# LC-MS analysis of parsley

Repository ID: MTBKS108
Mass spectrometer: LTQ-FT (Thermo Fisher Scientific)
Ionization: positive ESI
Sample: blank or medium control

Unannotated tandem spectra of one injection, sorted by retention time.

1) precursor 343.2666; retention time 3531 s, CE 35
325.2285 (999)

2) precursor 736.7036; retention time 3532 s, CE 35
491.7221 (332), 512.6169 (192), 533.2579 (119), 577.2760 (256), 631.5892 (999), 634.2262 (897), 655.0154 (793), 661.2253 (301), 676.4715 (246), 718.6603 (890)

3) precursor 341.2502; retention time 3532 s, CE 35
135.0360 (33), 209.0411 (35), 247.2485 (51), 267.2412 (35), 305.2576 (35), 323.2457 (999)

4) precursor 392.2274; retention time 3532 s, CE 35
112.9648 (33), 148.9657 (999), 150.0725 (459), 166.9583 (180), 168.0918 (109), 252.2549 (44), 260.2777 (73), 261.2127 (54), 275.7170 (33), 278.9430 (118), 279.9421 (166), 292.1103 (47), 293.1827 (33), 300.8395 (41), 343.0789 (50), 356.9915 (111), 374.3465 (451), 375.3018 (134)

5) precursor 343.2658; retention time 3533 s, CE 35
307.2152 (32), 325.1739 (999)

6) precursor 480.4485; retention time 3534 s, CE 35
167.0155 (353), 239.2902 (404), 247.7583 (392), 265.0412 (417), 315.2448 (253), 321.2923 (641), 366.2924 (320), 390.4677 (305), 393.4087 (460), 398.8783 (243), 405.2902 (238), 417.4584 (565), 422.3606 (317), 439.9189 (259), 444.4608 (584), 448.9121 (497), 462.0483 (999), 463.1150 (772)

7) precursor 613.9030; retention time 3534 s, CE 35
289.0736 (181), 294.7231 (239), 298.3036 (125), 313.1164 (150), 369.7039 (399), 425.2830 (148), 455.3034 (123), 480.6876 (123), 486.0405 (199), 525.0662 (140), 552.1520 (117), 555.6113 (117), 567.8841 (95), 572.4568 (141), 591.1470 (103), 595.0718 (233), 596.2484 (999), 605.5707 (674)

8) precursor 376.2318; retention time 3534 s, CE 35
137.1264 (85), 169.0579 (174), 187.2230 (142), 191.8267 (138), 266.2076 (95), 313.3307 (358), 315.1010 (85), 319.1746 (251), 327.2745 (370), 334.6897 (120), 335.3480 (140), 341.0686 (999), 348.1461 (99), 351.9728 (75), 357.1317 (347), 358.1842 (942), 359.0260 (534), 367.6642 (258)

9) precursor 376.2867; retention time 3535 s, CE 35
123.0619 (95), 144.8680 (65), 177.9082 (51), 214.1876 (70), 251.1258 (86), 279.2546 (73), 281.1282 (52), 293.0640 (64), 309.3101 (92), 312.9218 (99), 327.2513 (93), 334.7302 (333), 340.1209 (52), 340.9651 (484), 353.0453 (117), 358.2589 (682), 359.0521 (999), 367.0347 (59)

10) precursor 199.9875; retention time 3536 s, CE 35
84.9750 (87), 147.0960 (89), 158.9196 (999), 165.1459 (133), 182.1683 (158), 183.0287 (523)

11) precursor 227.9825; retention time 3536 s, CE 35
168.9423 (57), 175.0422 (39), 186.8681 (999), 191.2333 (35), 193.1716 (89), 209.2256 (102), 210.1446 (144), 211.1187 (43)

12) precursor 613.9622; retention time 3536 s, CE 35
297.2118 (186), 337.3970 (191), 366.2397 (435), 368.4084 (999), 401.2599 (203), 455.2512 (429), 458.9557 (278), 460.7020 (313), 466.4111 (260), 510.2715 (406), 553.4017 (514), 554.5687 (317), 560.0881 (226), 561.0460 (225), 570.0724 (329), 578.2967 (532), 595.2382 (819), 596.6565 (503)

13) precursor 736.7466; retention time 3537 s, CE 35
547.0096 (384), 574.1555 (187), 605.0136 (420), 664.0511 (365), 666.2446 (277), 673.5107 (330), 676.4404 (999), 678.4293 (205), 690.0416 (152), 700.5508 (285), 710.0018 (450), 718.1765 (575)

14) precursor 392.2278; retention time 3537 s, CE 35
123.0691 (69), 149.0090 (999), 149.9915 (348), 151.1341 (81), 152.9480 (70), 167.1665 (479), 167.9916 (145), 179.1164 (62), 256.9880 (71), 260.1706 (122), 261.0280 (69), 278.9480 (128), 280.0632 (246), 345.9123 (65), 356.7137 (87), 363.9907 (81), 374.2449 (333), 375.1123 (84)

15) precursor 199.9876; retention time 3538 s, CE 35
85.0393 (84), 147.0566 (94), 158.8700 (999), 165.1104 (150), 182.0886 (139), 183.0516 (549)

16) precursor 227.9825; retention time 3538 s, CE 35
175.1824 (70), 186.8393 (999), 193.2160 (96), 207.1629 (82), 209.2323 (93), 210.1089 (106), 211.1099 (105)

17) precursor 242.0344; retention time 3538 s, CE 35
95.1279 (165), 121.0638 (120), 123.0357 (131), 135.0713 (296), 163.1152 (134), 164.2135 (209), 184.1448 (169), 185.1887 (186), 187.0432 (122), 200.9614 (999), 205.2072 (921), 206.1357 (278), 212.1590 (200), 214.1656 (153), 223.2817 (728), 224.1057 (568), 225.1759 (607), 227.1892 (145)

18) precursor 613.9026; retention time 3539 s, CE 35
297.0639 (274), 307.1821 (696), 327.1233 (376), 371.9448 (400), 427.4518 (715), 437.3220 (400), 470.4009 (894), 477.0546 (580), 485.1424 (302), 510.5608 (549), 511.5521 (494), 525.7071 (556), 549.9484 (236), 568.1401 (893), 570.4627 (352), 578.4520 (330), 595.2924 (999), 596.2105 (664)

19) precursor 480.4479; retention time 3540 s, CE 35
195.1299 (410), 208.8957 (275), 279.2778 (311), 294.7732 (417), 298.9782 (295), 362.9485 (339), 406.3892 (300), 420.3814 (299), 421.3854 (383), 422.1935 (403), 423.1947 (557), 426.3410 (325), 434.8806 (879), 439.2060 (999), 448.4823 (306), 459.7690 (660), 462.6810 (877), 463.3636 (474)

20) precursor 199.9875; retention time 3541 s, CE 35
84.9198 (101), 147.0778 (108), 158.8675 (999), 165.0941 (172), 182.1887 (131), 183.0887 (549)

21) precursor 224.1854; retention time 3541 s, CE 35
182.8802 (851), 200.8294 (45), 207.0611 (999), 208.0188 (274), 209.9880 (32)

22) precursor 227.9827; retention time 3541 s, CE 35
175.1412 (45), 186.9347 (999), 207.0486 (33), 209.0761 (85), 210.1992 (109), 211.0931 (100)

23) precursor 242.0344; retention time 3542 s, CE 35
81.0298 (104), 109.0163 (161), 123.0451 (135), 135.0585 (183), 142.1185 (62), 148.9269 (174), 177.2093 (57), 182.0842 (52), 185.0920 (90), 200.9504 (999), 205.1954 (217), 206.1066 (203), 207.0662 (118), 211.0895 (84), 213.9157 (82), 223.1233 (497), 224.0820 (713), 225.0907 (604)

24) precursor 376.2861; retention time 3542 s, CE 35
123.1148 (169), 149.0550 (104), 252.9726 (120), 280.7576 (218), 285.2683 (104), 292.0992 (133), 292.9032 (131), 312.8206 (130), 314.1182 (104), 316.3911 (79), 323.0697 (174), 330.3540 (94), 334.6736 (223), 340.1518 (79), 341.0498 (592), 345.0953 (267), 358.3661 (999), 359.2115 (577)

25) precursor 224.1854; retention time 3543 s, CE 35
182.9207 (912), 200.7875 (49), 206.1148 (69), 207.0610 (999), 208.1289 (297)

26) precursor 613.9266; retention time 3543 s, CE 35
339.1743 (243), 356.1512 (274), 360.6795 (406), 385.2595 (255), 389.4803 (479), 395.2223 (212), 455.6796 (705), 467.4156 (561), 511.0814 (277), 523.5743 (247), 534.4241 (217), 537.1197 (261), 553.4031 (398), 567.5169 (999), 572.4861 (613), 595.2525 (442), 596.1612 (875), 598.8217 (639)

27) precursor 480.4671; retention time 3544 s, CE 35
180.9303 (81), 225.0688 (56), 264.8851 (52), 292.8436 (91), 306.9375 (127), 319.1743 (56), 322.9178 (56), 369.0077 (133), 392.1940 (133), 423.1623 (52), 427.1488 (94), 434.9489 (167), 439.0782 (126), 444.1548 (59), 445.6969 (75), 450.2004 (119), 462.2643 (999), 462.9854 (275)

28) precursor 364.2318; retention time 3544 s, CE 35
108.9901 (46), 125.0765 (42), 137.0658 (79), 139.0777 (44), 142.8679 (64), 207.8391 (46), 250.9599 (66), 275.1840 (60), 287.1371 (102), 298.7288 (44), 304.2598 (128), 305.2683 (50), 306.1859 (97), 307.2030 (71), 324.6998 (53), 333.0839 (93), 346.2669 (999), 347.2271 (288)

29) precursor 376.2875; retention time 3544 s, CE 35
122.9028 (230), 137.0217 (137), 139.0606 (208), 182.8307 (196), 195.1639 (166), 243.0739 (157), 251.2078 (179), 309.3022 (157), 318.9383 (145), 320.7279 (150), 327.1032 (241), 327.9456 (140), 331.0328 (173), 334.9272 (427), 340.8900 (520), 358.1991 (999), 359.1463 (858), 367.1499 (229)

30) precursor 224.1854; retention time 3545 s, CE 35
178.0294 (49), 182.8548 (867), 200.9207 (39), 207.0262 (999), 208.1198 (227)

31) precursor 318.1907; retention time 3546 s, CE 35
98.9132 (39), 109.0976 (32), 137.1591 (36), 142.9982 (39), 154.9851 (35), 168.9886 (47), 182.9921 (73), 241.0552 (59), 254.9607 (41), 283.2223 (70), 286.8439 (71), 300.2381 (277), 301.0113 (999)

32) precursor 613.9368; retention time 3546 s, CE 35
267.1586 (513), 295.3405 (581), 325.0229 (450), 384.9930 (409), 409.3320 (362), 433.0938 (327), 440.4498 (706), 442.4224 (410), 474.3184 (318), 515.1487 (776), 539.6879 (460), 553.5159 (493), 561.3919 (999), 577.8159 (365), 583.2233 (303), 586.7462 (336), 595.2010 (895), 596.4697 (417)

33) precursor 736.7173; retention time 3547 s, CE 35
307.1935 (314), 441.5004 (397), 676.8122 (588), 693.4371 (999), 699.5798 (690), 703.6964 (451), 718.6661 (937), 719.2989 (313), 720.0859 (290)

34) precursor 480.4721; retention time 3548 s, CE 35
252.3181 (232), 296.7523 (346), 308.1648 (422), 326.3006 (209), 360.8052 (346), 367.1121 (214), 392.9608 (428), 402.9383 (248), 406.2935 (328), 421.1732 (291), 422.1434 (557), 438.9966 (219), 444.5401 (619), 445.1407 (489), 452.7545 (411), 462.1438 (916), 463.2525 (999), 464.3515 (247)

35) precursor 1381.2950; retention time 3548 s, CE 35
1320.3679 (999)

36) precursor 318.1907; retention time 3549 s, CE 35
96.9736 (66), 98.8629 (47), 108.9230 (93), 111.0869 (63), 122.9752 (63), 127.1501 (57), 137.0886 (75), 155.0718 (62), 156.8596 (186), 165.1095 (121), 169.1099 (87), 182.8496 (121), 257.9650 (52), 269.0853 (81), 277.1190 (98), 282.9533 (196), 283.7112 (57), 301.1149 (999)

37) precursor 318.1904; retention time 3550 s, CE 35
97.0676 (57), 98.9896 (33), 154.8524 (47), 157.1571 (52), 168.9292 (81), 183.1053 (48), 240.9479 (72), 265.0430 (50), 268.9086 (32), 283.1373 (203), 300.2137 (267), 300.9894 (999)

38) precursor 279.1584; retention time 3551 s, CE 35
135.0233 (66), 149.0140 (344), 160.9753 (38), 165.0488 (59), 166.7930 (91), 191.0457 (61), 192.9259 (81), 201.0840 (78), 205.0839 (999), 219.1504 (63), 220.2595 (36), 221.1464 (211), 233.0239 (56), 235.1378 (263), 238.1992 (57), 243.0645 (103), 261.0927 (308), 270.7249 (34)

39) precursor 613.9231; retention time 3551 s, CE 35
222.0485 (381), 353.3396 (999), 362.3093 (527), 395.3284 (409), 397.1995 (772), 402.2347 (657), 518.0613 (527), 542.2131 (336), 550.5903 (892), 553.4760 (624), 554.5711 (393), 555.5333 (511), 559.1361 (601), 566.5834 (427), 577.7875 (436), 579.4911 (607), 595.2735 (434), 596.2349 (537)

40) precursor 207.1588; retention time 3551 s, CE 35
89.0410 (167), 133.0814 (528), 145.0560 (300), 151.0687 (999), 189.0217 (113)

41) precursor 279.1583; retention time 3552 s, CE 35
149.0594 (152), 191.1561 (36), 192.9409 (72), 204.8052 (999), 207.2480 (38), 219.2133 (76), 221.1346 (232), 233.1787 (51), 235.0468 (114), 237.2254 (49), 261.1242 (191), 262.8864 (81)

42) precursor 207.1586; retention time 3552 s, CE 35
88.9198 (208), 133.0765 (528), 145.0770 (340), 151.0305 (999), 189.1335 (87), 190.9632 (43)

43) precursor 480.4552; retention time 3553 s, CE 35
189.8680 (109), 221.9607 (104), 225.0303 (179), 279.2910 (281), 295.2878 (110), 345.9214 (170), 355.3530 (390), 398.8803 (90), 400.0160 (189), 422.4073 (167), 423.5212 (139), 434.6849 (426), 435.8248 (102), 438.6955 (147), 462.3479 (305), 463.0854 (999), 464.3084 (91), 472.5746 (110)

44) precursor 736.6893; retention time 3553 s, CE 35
219.1827 (321), 407.3589 (568), 533.9973 (703), 538.2037 (410), 604.5504 (730), 616.5011 (910), 665.9710 (618), 673.5881 (604), 682.2536 (521), 689.7507 (347), 718.4094 (999)

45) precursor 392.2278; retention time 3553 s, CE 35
123.0034 (59), 125.0284 (78), 148.9205 (999), 150.0780 (359), 166.9037 (178), 167.9964 (77), 171.2016 (42), 211.2135 (42), 252.1733 (71), 278.9402 (160), 280.0099 (155), 343.0626 (35), 347.0787 (34), 356.8872 (71), 374.2763 (270), 374.9680 (128)

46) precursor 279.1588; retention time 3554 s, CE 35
94.8871 (33), 149.0546 (195), 151.1729 (30), 161.1068 (58), 167.1967 (34), 187.0699 (70), 193.0176 (89), 204.8384 (999), 221.1372 (208), 235.1328 (68), 237.9961 (31), 243.2029 (74), 261.1880 (360), 262.9755 (41)

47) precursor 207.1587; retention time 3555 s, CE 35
89.0008 (214), 133.0850 (507), 145.0459 (290), 150.9308 (999), 189.1383 (104), 191.1009 (32)

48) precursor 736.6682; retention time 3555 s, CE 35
259.2465 (223), 360.0671 (159), 492.2380 (495), 521.4559 (420), 546.4086 (214), 623.1497 (190), 665.7750 (551), 677.5721 (267), 707.3450 (999), 718.7087 (708)

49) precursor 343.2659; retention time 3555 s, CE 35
307.2865 (45), 325.2465 (999)

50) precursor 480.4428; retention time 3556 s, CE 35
174.8286 (115), 205.0291 (122), 237.2019 (212), 253.0976 (138), 284.2061 (292), 339.3993 (174), 383.1478 (114), 390.4675 (211), 392.2838 (129), 419.4235 (113), 434.7873 (119), 440.0602 (121), 444.0677 (217), 445.3300 (115), 459.1511 (411), 462.2847 (999), 463.0997 (235), 473.2773 (367)

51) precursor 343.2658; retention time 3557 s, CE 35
307.1581 (42), 325.2365 (999)

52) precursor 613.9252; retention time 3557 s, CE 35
208.9153 (252), 253.1682 (353), 282.1848 (322), 287.9560 (237), 329.1283 (360), 351.3159 (579), 356.2223 (279), 425.3384 (505), 453.3051 (247), 455.3817 (788), 502.3678 (539), 525.4747 (442), 551.8694 (248), 553.5226 (331), 577.2524 (527), 595.5292 (999), 596.2103 (487), 597.0865 (540)

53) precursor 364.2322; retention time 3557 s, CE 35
115.1438 (121), 123.0472 (201), 139.0333 (145), 159.0791 (147), 215.1536 (54), 223.1996 (66), 274.1845 (201), 275.9397 (54), 277.1044 (60), 280.1286 (65), 297.2667 (139), 306.2041 (105), 315.0820 (131), 328.1708 (107), 328.9125 (107), 346.4190 (999), 347.0751 (327), 355.3421 (83)

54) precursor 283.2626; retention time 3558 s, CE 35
95.0833 (173), 109.0642 (201), 122.9646 (122), 135.1577 (221), 137.1183 (74), 149.0971 (167), 151.0330 (88), 154.9512 (88), 163.1924 (129), 165.1658 (73), 177.1608 (97), 191.1764 (95), 237.0454 (96), 241.1314 (118), 247.2405 (492), 253.1629 (76), 265.2256 (999), 267.0393 (133)

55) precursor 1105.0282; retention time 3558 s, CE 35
862.3395 (999), 1078.2747 (536)

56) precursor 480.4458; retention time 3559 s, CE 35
213.2594 (191), 219.8695 (153), 277.2934 (145), 311.2293 (145), 312.1475 (166), 324.0869 (313), 335.2473 (268), 349.3865 (308), 377.2716 (167), 378.2890 (335), 391.1936 (358), 423.1229 (184), 434.0161 (625), 435.0468 (916), 439.0351 (276), 444.9579 (695), 462.1597 (999), 463.1271 (295)

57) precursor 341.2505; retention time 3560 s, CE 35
135.1225 (36), 209.0656 (39), 231.2895 (31), 253.0333 (42), 283.0680 (33), 305.2924 (36), 323.2731 (999)

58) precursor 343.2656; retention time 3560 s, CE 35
325.2757 (999)

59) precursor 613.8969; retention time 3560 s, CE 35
239.1734 (840), 253.0909 (450), 309.1245 (633), 358.0969 (461), 367.2166 (644), 382.9811 (517), 406.4155 (724), 407.2160 (433), 409.3664 (461), 422.9638 (669), 453.1913 (682), 465.5365 (659), 480.2592 (987), 535.4225 (566), 555.2513 (540), 582.6119 (711), 595.1992 (999), 596.4429 (841)

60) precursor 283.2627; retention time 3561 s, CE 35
80.9384 (65), 95.0356 (152), 97.0119 (51), 106.9348 (56), 108.9527 (93), 121.0833 (66), 123.0949 (105), 135.0535 (154), 149.1138 (133), 163.1355 (80), 168.9955 (70), 195.2170 (67), 213.2052 (55), 225.1692 (63), 236.9863 (53), 241.1203 (101), 247.2716 (411), 265.2468 (999)
